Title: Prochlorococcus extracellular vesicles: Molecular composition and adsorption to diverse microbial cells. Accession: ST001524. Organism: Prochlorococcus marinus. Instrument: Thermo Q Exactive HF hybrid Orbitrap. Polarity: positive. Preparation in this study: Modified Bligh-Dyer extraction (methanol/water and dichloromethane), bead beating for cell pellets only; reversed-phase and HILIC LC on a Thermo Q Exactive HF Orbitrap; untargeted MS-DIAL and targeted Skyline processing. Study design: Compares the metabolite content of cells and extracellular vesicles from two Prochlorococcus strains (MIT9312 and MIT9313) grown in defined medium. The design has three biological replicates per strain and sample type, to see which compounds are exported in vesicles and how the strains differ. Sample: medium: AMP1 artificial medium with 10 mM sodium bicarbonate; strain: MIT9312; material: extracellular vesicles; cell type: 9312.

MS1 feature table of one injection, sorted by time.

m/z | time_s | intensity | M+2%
161.082 | 136 | 4.3e4 | -
112.062 | 136 | 4.0e4 | -
244.191 | 137 | 3.0e5 | -
266.173 | 137 | 1.3e5 | -
205.079 | 137 | 7.6e4 | -
327.215 | 137 | 6.1e4 | -
199.130 | 137 | 6.0e4 | -
388.269 | 137 | 5.6e4 | -
209.138 | 137 | 5.1e4 | -
115.076 | 137 | 4.2e4 | -
226.180 | 138 | 4.8e5 | -
472.275 | 138 | 1.6e5 | -
343.231 | 138 | 7.9e4 | -
304.285 | 138 | 5.3e4 | -
284.149 | 138 | 4.6e4 | -
193.144 | 139 | 6.1e4 | -
332.243 | 139 | 4.6e4 | -
434.181 | 140 | 2.4e5 | -
478.208 | 140 | 1.9e5 | -
417.154 | 140 | 1.8e5 | -
215.125 | 140 | 1.6e5 | -
402.233 | 140 | 1.3e5 | -
439.136 | 140 | 8.9e4 | -
309.254 | 140 | 7.0e4 | -
271.152 | 140 | 5.7e4 | -
186.149 | 140 | 5.1e4 | -
376.196 | 140 | 4.6e4 | -
120.081 | 140 | 4.5e4 | -
199.108 | 140 | 4.3e4 | -
259.115 | 140 | 4.1e4 | -
352.248 | 140 | 4.1e4 | -
476.307 | 141 | 3.0e5 | -
428.249 | 141 | 2.3e5 | -
441.332 | 141 | 1.6e5 | -
185.081 | 141 | 1.2e5 | -
520.333 | 141 | 6.1e4 | -
167.107 | 141 | 5.5e4 | -
193.122 | 141 | 5.0e4 | -
371.363 | 141 | 4.3e4 | -
195.088 | 141 | 4.3e4 | -
209.201 | 141 | 4.1e4 | -
358.207 | 142 | 1.9e5 | -
142.122 | 142 | 1.4e5 | -
109.065 | 142 | 4.8e4 | -
238.191 | 142 | 4.8e4 | -
172.133 | 143 | 4.1e5 | -
437.236 | 143 | 1.9e5 | -
200.128 | 143 | 1.4e5 | -
453.210 | 143 | 1.3e5 | -
433.205 | 143 | 6.3e4 | -
415.254 | 143 | 5.5e4 | -
244.002 | 143 | 5.3e4 | -
146.925 | 143 | 5.1e4 | -
351.952 | 143 | 4.9e4 | -
245.136 | 143 | 4.3e4 | -
467.160 | 144 | 5.0e5 | -
484.186 | 144 | 3.7e5 | -
314.181 | 144 | 2.7e5 | -
371.228 | 144 | 1.7e5 | -
218.139 | 144 | 7.6e4 | -
267.120 | 144 | 7.6e4 | -
313.044 | 144 | 5.0e4 | -
262.165 | 144 | 4.9e4 | -
332.186 | 144 | 4.5e4 | -
138.055 | 144 | 4.2e4 | -
111.081 | 145 | 2.2e5 | -
123.117 | 145 | 9.2e4 | -
319.136 | 145 | 9.1e4 | -
295.238 | 145 | 7.7e4 | -
489.142 | 145 | 7.7e4 | -
111.117 | 145 | 7.6e4 | -
208.133 | 145 | 6.2e4 | -
154.123 | 145 | 5.9e4 | -
184.170 | 145 | 4.4e4 | -
107.086 | 145 | 4.3e4 | -
266.223 | 146 | 4.3e5 | -
393.210 | 146 | 4.0e5 | -
228.159 | 146 | 2.6e5 | -
409.183 | 146 | 2.3e5 | -
234.918 | 146 | 1.5e5 | -
226.144 | 146 | 1.3e5 | -
261.121 | 146 | 1.2e5 | -
274.910 | 146 | 1.2e5 | -
246.170 | 146 | 1.1e5 | -
230.175 | 146 | 6.7e4 | -
208.170 | 146 | 5.9e4 | -
211.094 | 146 | 5.8e4 | -
182.173 | 146 | 5.7e4 | -
537.166 | 146 | 5.4e4 | -
125.060 | 146 | 5.3e4 | -
532.203 | 146 | 5.1e4 | -
310.926 | 146 | 4.8e4 | -
84.081 | 146 | 4.0e4 | -
357.098 | 146 | 3.8e4 | -
181.122 | 147 | 1.2e5 | -
227.128 | 147 | 1.1e5 | -
362.191 | 147 | 8.4e4 | -
86.097 | 147 | 5.4e4 | -
105.070 | 147 | 5.2e4 | -
389.178 | 147 | 5.2e4 | -
